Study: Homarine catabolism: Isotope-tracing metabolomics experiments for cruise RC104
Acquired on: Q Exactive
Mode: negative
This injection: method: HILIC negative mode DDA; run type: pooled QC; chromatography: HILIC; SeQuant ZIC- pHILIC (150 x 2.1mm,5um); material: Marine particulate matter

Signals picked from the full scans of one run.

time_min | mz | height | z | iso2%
8.63 | 134.035 | 8.7e4 | - | -
8.63 | 133.051 | 8.4e4 | - | -
8.63 | 123.055 | 8.0e4 | - | -
8.63 | 118.040 | 7.8e4 | - | -
8.63 | 65.013 | 7.7e4 | - | -
8.63 | 150.066 | 7.6e4 | - | -
8.63 | 171.067 | 7.6e4 | - | -
8.63 | 110.035 | 7.4e4 | - | -
8.63 | 157.051 | 7.3e4 | - | -
8.63 | 163.062 | 6.9e4 | - | -
8.63 | 86.023 | 6.1e4 | - | -
8.63 | 162.066 | 5.4e4 | - | -
8.63 | 95.024 | 5.4e4 | - | -
8.63 | 186.078 | 5.2e4 | - | -
8.63 | 138.066 | 4.5e4 | - | -
8.63 | 175.062 | 4.4e4 | - | -
8.63 | 149.046 | 3.9e4 | - | -
8.63 | 242.078 | 3.8e4 | - | -
8.63 | 173.082 | 3.8e4 | - | -
8.63 | 108.055 | 3.6e4 | - | -
8.63 | 144.056 | 3.5e4 | - | -
8.63 | 114.018 | 3.4e4 | - | -
8.63 | 116.024 | 3.4e4 | - | -
8.63 | 172.062 | 3.2e4 | - | -
8.63 | 119.024 | 2.6e4 | - | -
8.63 | 161.082 | 2.4e4 | - | -
8.63 | 161.046 | 2.4e4 | - | -
8.63 | 184.062 | 2.3e4 | - | -
8.63 | 123.019 | 2.2e4 | - | -
8.63 | 89.013 | 2.1e4 | - | -
8.63 | 202.073 | 2.1e4 | - | -
8.63 | 113.034 | 2.1e4 | - | -
8.63 | 216.089 | 2.0e4 | - | -
8.63 | 152.046 | 2.0e4 | - | -
8.63 | 129.959 | 1.9e4 | - | -
8.63 | 110.024 | 1.8e4 | - | -
8.63 | 174.066 | 1.8e4 | - | -
8.63 | 104.024 | 1.8e4 | - | -
8.63 | 121.003 | 1.8e4 | - | -
8.63 | 94.029 | 1.8e4 | - | -
8.63 | 164.082 | 1.8e4 | - | -
8.63 | 117.019 | 1.8e4 | - | -
8.63 | 185.083 | 1.8e4 | - | -
8.63 | 135.055 | 1.7e4 | - | -
8.63 | 84.019 | 1.7e4 | - | -
8.63 | 141.066 | 1.5e4 | - | -
8.63 | 116.034 | 1.4e4 | - | -
8.63 | 69.008 | 1.3e4 | - | -
8.63 | 204.088 | 1.3e4 | - | -
8.63 | 262.904 | 1.2e4 | - | -
8.63 | 140.045 | 1.2e4 | - | -
8.63 | 176.082 | 1.2e4 | - | -
8.66 | 134.960 | 2.4e4 | - | -
8.66 | 280.905 | 2.4e4 | - | -
8.66 | 61.004 | 1.3e4 | - | -
8.68 | 160.062 | 1.6e4 | - | -
8.68 | 150.030 | 1.6e4 | - | -
8.68 | 191.057 | 1.6e4 | - | -
8.68 | 191.093 | 1.5e4 | - | -
8.68 | 76.003 | 1.3e4 | - | -
8.71 | 96.976 | 6.4e4 | - | -
8.71 | 121.028 | 2.9e4 | - | -
8.71 | 182.955 | 2.0e4 | - | -
8.73 | 61.998 | 3.0e4 | - | -
8.73 | 133.984 | 2.5e4 | - | -
8.73 | 162.078 | 1.5e4 | - | -
8.75 | 156.942 | 9.1e4 | - | -
8.75 | 61.017 | 6.0e4 | - | -
8.75 | 176.092 | 3.4e4 | - | -
8.75 | 120.019 | 1.6e4 | - | -
8.75 | 262.907 | 1.6e4 | - | -
8.75 | 184.007 | 1.4e4 | - | -
8.77 | 102.055 | 7.6e4 | - | -
8.77 | 106.942 | 4.2e4 | - | -
8.77 | 142.962 | 2.2e4 | - | -
8.77 | 222.911 | 1.5e4 | - | -
8.77 | 190.918 | 1.2e4 | - | -
8.79 | 82.040 | 1.1e5 | - | -
8.79 | 65.997 | 3.5e4 | - | -
8.79 | 133.040 | 2.4e4 | - | -
8.79 | 94.003 | 2.1e4 | - | -
8.79 | 112.039 | 1.6e4 | - | -
8.82 | 82.029 | 1.0e5 | - | -
8.82 | 211.280 | 3.7e4 | - | -
8.82 | 108.019 | 3.5e4 | - | -
8.82 | 125.034 | 2.8e4 | - | -
8.82 | 198.078 | 2.7e4 | - | -
8.82 | 107.933 | 1.3e4 | - | -
8.82 | 132.019 | 1.3e4 | - | -
8.84 | 124.050 | 5.8e4 | - | -
8.84 | 198.955 | 2.2e4 | - | -
8.84 | 110.043 | 2.0e4 | - | -
8.84 | 165.077 | 2.0e4 | - | -
8.84 | 138.030 | 1.5e4 | - | -
8.84 | 127.050 | 1.5e4 | - | -
8.84 | 158.046 | 1.5e4 | - | -
8.84 | 248.973 | 1.2e4 | - | -
8.86 | 96.055 | 4.1e4 | - | -
8.86 | 90.008 | 3.6e4 | - | -
8.86 | 105.935 | 2.6e4 | - | -
8.86 | 214.933 | 2.3e4 | - | -
8.86 | 146.035 | 1.9e4 | - | -
8.89 | 178.815 | 4.7e4 | - | -
8.89 | 137.035 | 4.1e4 | - | -
8.89 | 238.948 | 2.5e4 | - | -
8.89 | 176.817 | 2.3e4 | - | -
8.89 | 156.056 | 2.3e4 | - | -
8.89 | 172.023 | 2.2e4 | - | -
8.89 | 119.978 | 1.7e4 | - | -
8.89 | 190.974 | 1.5e4 | - | -
8.91 | 103.998 | 9.2e4 | - | -
8.91 | 106.980 | 2.3e4 | - | -
8.91 | 133.015 | 1.6e4 | - | -
8.91 | 190.021 | 1.6e4 | - | -
8.91 | 230.014 | 1.4e4 | - | -
8.93 | 180.957 | 9.1e4 | - | -
8.93 | 148.961 | 7.4e4 | - | -
8.93 | 93.008 | 4.3e4 | - | -
8.93 | 206.952 | 2.2e4 | - | -
8.93 | 61.026 | 2.0e4 | - | -
8.93 | 164.046 | 1.7e4 | - | -
8.93 | 135.030 | 1.5e4 | - | -
8.93 | 268.071 | 1.4e4 | - | -
8.96 | 172.976 | 3.8e4 | - | -
8.96 | 160.848 | 2.7e4 | - | -
8.96 | 188.954 | 2.2e4 | - | -
8.96 | 158.850 | 2.2e4 | - | -
8.96 | 156.939 | 1.7e4 | - | -
8.96 | 173.977 | 1.5e4 | - | -
8.98 | 132.983 | 7.7e4 | - | -
8.98 | 61.017 | 5.2e4 | - | -
8.98 | 141.965 | 1.8e4 | - | -
8.98 | 212.237 | 1.4e4 | - | -
8.98 | 159.029 | 1.2e4 | - | -
8.98 | 134.046 | 1.2e4 | - | -
9.00 | 212.133 | 2.8e4 | - | -
9.00 | 134.981 | 2.7e4 | - | -
9.02 | 254.882 | 2.9e4 | - | -
9.02 | 94.963 | 1.9e4 | - | -
9.04 | 141.000 | 6.9e4 | - | -
9.04 | 252.884 | 2.7e4 | - | -
9.04 | 417.228 | 1.2e4 | - | -
9.06 | 279.756 | 3.4e4 | - | -
9.06 | 121.028 | 2.9e4 | - | -
9.06 | 199.170 | 1.6e4 | - | -
9.06 | 212.123 | 1.5e4 | - | -
9.08 | 226.760 | 8.8e4 | - | -
9.08 | 211.280 | 3.8e4 | - | -
9.08 | 275.760 | 3.4e4 | - | -
9.08 | 171.847 | 1.9e4 | - | -
9.11 | 198.798 | 1.9e4 | - | -
9.11 | 94.963 | 1.9e4 | - | -
9.11 | 242.813 | 1.8e4 | - | -
9.11 | 336.327 | 1.4e4 | - | -
9.13 | 299.685 | 9.4e4 | - | -
9.13 | 94.992 | 3.8e4 | - | -
9.13 | 78.930 | 1.5e4 | - | -
9.15 | 169.849 | 5.0e4 | - | -
9.15 | 167.851 | 3.4e4 | - | -
9.15 | 208.110 | 2.8e4 | - | -
9.15 | 181.841 | 1.3e4 | - | -
9.17 | 76.969 | 1.1e5 | - | -
9.17 | 160.842 | 1.1e5 | - | -
9.17 | 116.070 | 6.2e4 | - | -
9.17 | 330.885 | 3.0e4 | - | -
9.17 | 240.815 | 2.8e4 | - | -
9.17 | 120.908 | 2.8e4 | - | -
9.17 | 152.886 | 2.1e4 | - | -
9.17 | 216.800 | 2.0e4 | - | -
9.19 | 100.984 | 1.1e5 | - | -
9.19 | 205.900 | 8.6e4 | - | -
9.19 | 266.734 | 7.1e4 | - | -
9.19 | 459.865 | 6.7e4 | - | -
9.19 | 151.025 | 6.4e4 | - | -
9.19 | 200.822 | 5.2e4 | - | -
9.19 | 61.036 | 4.5e4 | - | -
9.19 | 233.932 | 3.8e4 | - | -
9.19 | 297.687 | 3.0e4 | - | -
9.19 | 144.920 | 2.7e4 | - | -
9.19 | 280.714 | 2.3e4 | - | -
9.19 | 74.023 | 2.3e4 | - | -
9.19 | 101.034 | 1.9e4 | - | -
9.21 | 245.808 | 5.7e4 | - | -
9.21 | 207.898 | 4.2e4 | - | -
9.21 | 461.863 | 3.4e4 | - | -
9.21 | 343.880 | 2.7e4 | - | -
9.21 | 304.729 | 2.0e4 | - | -
9.21 | 228.070 | 1.9e4 | - | -
9.21 | 179.843 | 1.7e4 | - | -
9.23 | 260.740 | 5.8e4 | - | -
9.23 | 300.684 | 5.2e4 | - | -
9.23 | 470.862 | 5.1e4 | - | -
9.23 | 136.908 | 5.0e4 | - | -
9.23 | 243.765 | 3.2e4 | - | -
9.23 | 345.878 | 2.7e4 | - | -
9.23 | 247.806 | 2.5e4 | - | -
9.23 | 595.846 | 2.0e4 | - | -
9.25 | 457.867 | 9.5e4 | - | -
9.25 | 455.869 | 8.4e4 | - | -
9.25 | 371.609 | 7.8e4 | - | -
